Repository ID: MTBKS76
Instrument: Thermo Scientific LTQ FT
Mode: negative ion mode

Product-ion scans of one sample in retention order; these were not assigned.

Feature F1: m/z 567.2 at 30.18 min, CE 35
- 304.1; 5
- 348.0; 10
- 521.1; 100
- 522.0; 3

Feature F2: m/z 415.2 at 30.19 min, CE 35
- 160.9; 4
- 179.0; 30
- 207.0; 100
- 224.9; 12
- 275.0; 15
- 278.9; 3
- 304.0; 85
- 347.2; 9
- 347.9; 51
- 368.9; 3
- 370.0; 4

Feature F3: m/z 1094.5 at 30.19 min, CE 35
- 1046.2; 3
- 1048.3; 100

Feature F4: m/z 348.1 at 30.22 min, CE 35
- 207.0; 100
- 290.8; 28
- 304.0; 98
- 305.1; 6

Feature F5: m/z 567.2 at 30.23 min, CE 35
- 207.1; 5
- 347.8; 15
- 520.0; 4
- 521.1; 100

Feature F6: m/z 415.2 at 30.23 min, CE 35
- 143.0; 3
- 161.0; 7
- 179.0; 41
- 206.9; 100
- 224.9; 17
- 274.8; 16
- 304.0; 89
- 347.1; 5
- 347.9; 54

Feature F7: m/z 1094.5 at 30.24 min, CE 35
- 1048.3; 100

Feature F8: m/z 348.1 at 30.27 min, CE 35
- 207.0; 100
- 208.1; 7
- 290.9; 25
- 304.0; 90
- 305.1; 8

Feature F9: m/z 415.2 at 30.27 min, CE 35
- 143.1; 8
- 160.9; 7
- 178.9; 52
- 207.0; 100
- 224.9; 23
- 274.9; 14
- 278.8; 4
- 304.0; 97
- 347.9; 70
- 369.2; 3
- 370.1; 5

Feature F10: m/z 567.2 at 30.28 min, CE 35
- 207.1; 11
- 304.1; 8
- 327.1; 3
- 339.2; 3
- 347.4; 11
- 348.0; 28
- 498.0; 6
- 498.8; 4
- 499.7; 3
- 509.0; 3
- 521.0; 100
- 521.9; 12
- 523.2; 4

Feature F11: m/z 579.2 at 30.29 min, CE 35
- 315.8; 4
- 417.1; 19
- 418.2; 6
- 493.0; 4
- 510.7; 4
- 511.9; 4
- 513.2; 4
- 531.8; 13
- 532.9; 100
- 533.7; 5
- 547.1; 5
- 555.9; 4

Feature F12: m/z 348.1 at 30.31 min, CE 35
- 207.0; 100
- 208.1; 4
- 290.8; 28
- 304.0; 98
- 305.1; 3

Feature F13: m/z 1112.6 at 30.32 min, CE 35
- 1048.3; 6
- 1066.2; 100

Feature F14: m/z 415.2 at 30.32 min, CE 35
- 142.9; 6
- 161.0; 5
- 178.9; 52
- 206.9; 95
- 225.0; 21
- 274.9; 16
- 304.1; 100
- 347.9; 65
- 369.0; 3
- 370.0; 3

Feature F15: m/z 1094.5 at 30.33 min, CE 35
- 1047.6; 7
- 1048.3; 100

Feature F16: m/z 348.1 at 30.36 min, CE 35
- 207.0; 99
- 208.0; 3
- 290.8; 28
- 304.0; 100
- 305.0; 5

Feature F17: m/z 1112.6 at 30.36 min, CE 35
- 1048.3; 5
- 1066.2; 100

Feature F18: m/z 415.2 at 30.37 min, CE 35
- 160.9; 3
- 179.0; 35
- 179.9; 3
- 207.1; 100
- 224.9; 13
- 275.0; 17
- 304.1; 88
- 347.1; 6
- 347.8; 53
- 369.0; 6
- 370.1; 5

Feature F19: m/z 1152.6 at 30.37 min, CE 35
- 1106.2; 100

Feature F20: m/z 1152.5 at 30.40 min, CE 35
- 1106.3; 100

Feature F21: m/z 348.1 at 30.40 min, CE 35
- 207.0; 100
- 208.1; 4
- 290.9; 28
- 304.0; 98
- 305.1; 5

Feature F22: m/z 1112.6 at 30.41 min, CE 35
- 1048.3; 8
- 1064.2; 5
- 1065.8; 18
- 1066.5; 100

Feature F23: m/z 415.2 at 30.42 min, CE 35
- 179.0; 15
- 207.0; 89
- 225.0; 5
- 274.9; 12
- 278.9; 3
- 304.0; 100
- 347.3; 9
- 348.0; 50
- 369.1; 4

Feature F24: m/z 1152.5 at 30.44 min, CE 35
- 1106.2; 100

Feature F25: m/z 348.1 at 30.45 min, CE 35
- 206.9; 100
- 207.9; 4
- 290.9; 22
- 304.1; 91
- 305.2; 9

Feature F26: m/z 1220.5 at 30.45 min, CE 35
- 1174.1; 100

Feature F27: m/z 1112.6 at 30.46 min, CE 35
- 948.2; 3
- 1048.3; 8
- 1064.2; 7
- 1065.8; 28
- 1066.4; 100

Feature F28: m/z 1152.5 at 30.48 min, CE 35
- 1106.3; 100

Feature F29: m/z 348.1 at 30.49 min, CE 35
- 207.0; 96
- 290.9; 26
- 304.0; 100
- 305.1; 4

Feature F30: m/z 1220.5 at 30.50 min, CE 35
- 1174.1; 100

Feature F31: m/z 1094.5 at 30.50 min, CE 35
- 1048.3; 100

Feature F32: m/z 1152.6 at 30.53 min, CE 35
- 1106.2; 100

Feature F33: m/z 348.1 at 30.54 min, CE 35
- 207.0; 92
- 208.0; 3
- 290.9; 21
- 304.0; 100
- 305.0; 4

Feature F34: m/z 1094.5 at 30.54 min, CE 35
- 1048.3; 100

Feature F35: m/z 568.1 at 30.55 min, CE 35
- 207.1; 19
- 218.9; 4
- 304.1; 17
- 340.2; 4
- 347.9; 100
- 498.2; 11
- 499.1; 3
- 500.0; 6
- 500.8; 4
- 519.9; 6
- 520.9; 11
- 521.9; 8
- 523.2; 5
- 535.1; 3

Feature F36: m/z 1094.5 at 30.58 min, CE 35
- 1048.3; 100

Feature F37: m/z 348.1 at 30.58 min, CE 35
- 207.0; 100
- 290.9; 27
- 304.1; 99
- 305.0; 7

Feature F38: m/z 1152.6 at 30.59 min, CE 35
- 1104.3; 5
- 1105.7; 15
- 1106.3; 100

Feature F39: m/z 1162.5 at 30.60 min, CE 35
- 1115.5; 9
- 1116.1; 100

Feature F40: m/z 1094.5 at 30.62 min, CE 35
- 1047.7; 7
- 1048.3; 100

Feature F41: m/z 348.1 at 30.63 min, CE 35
- 207.0; 97
- 208.1; 3
- 291.0; 25
- 304.1; 100
- 305.0; 4

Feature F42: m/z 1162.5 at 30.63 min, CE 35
- 1114.3; 4
- 1116.1; 100

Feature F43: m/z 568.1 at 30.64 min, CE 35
- 207.0; 25
- 304.1; 13
- 347.8; 100
- 348.8; 3
- 386.2; 3
- 498.1; 14
- 499.3; 7
- 500.2; 7
- 508.8; 4
- 520.0; 12
- 520.9; 8
- 521.9; 9
- 523.1; 5

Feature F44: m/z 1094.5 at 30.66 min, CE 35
- 1048.2; 100

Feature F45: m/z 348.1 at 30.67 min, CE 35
- 207.0; 100
- 208.0; 5
- 290.8; 27
- 304.0; 96
- 305.1; 6

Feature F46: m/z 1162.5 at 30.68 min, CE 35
- 1114.1; 4
- 1116.1; 100

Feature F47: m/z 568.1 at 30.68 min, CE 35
- 207.0; 20
- 304.1; 13
- 347.8; 100
- 348.9; 7
- 385.8; 4
- 498.2; 18
- 499.3; 6
- 500.4; 8
- 520.2; 8
- 521.0; 7
- 521.9; 6
- 523.0; 4

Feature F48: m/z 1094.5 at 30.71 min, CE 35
- 1048.2; 100

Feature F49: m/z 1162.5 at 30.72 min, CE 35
- 1116.1; 100

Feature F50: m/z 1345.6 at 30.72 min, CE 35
- 1051.3; 14
- 1052.4; 7
- 1081.3; 3
- 1183.4; 36
- 1184.3; 17
- 1213.4; 100
- 1214.5; 51

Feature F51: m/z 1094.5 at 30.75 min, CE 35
- 1048.3; 100
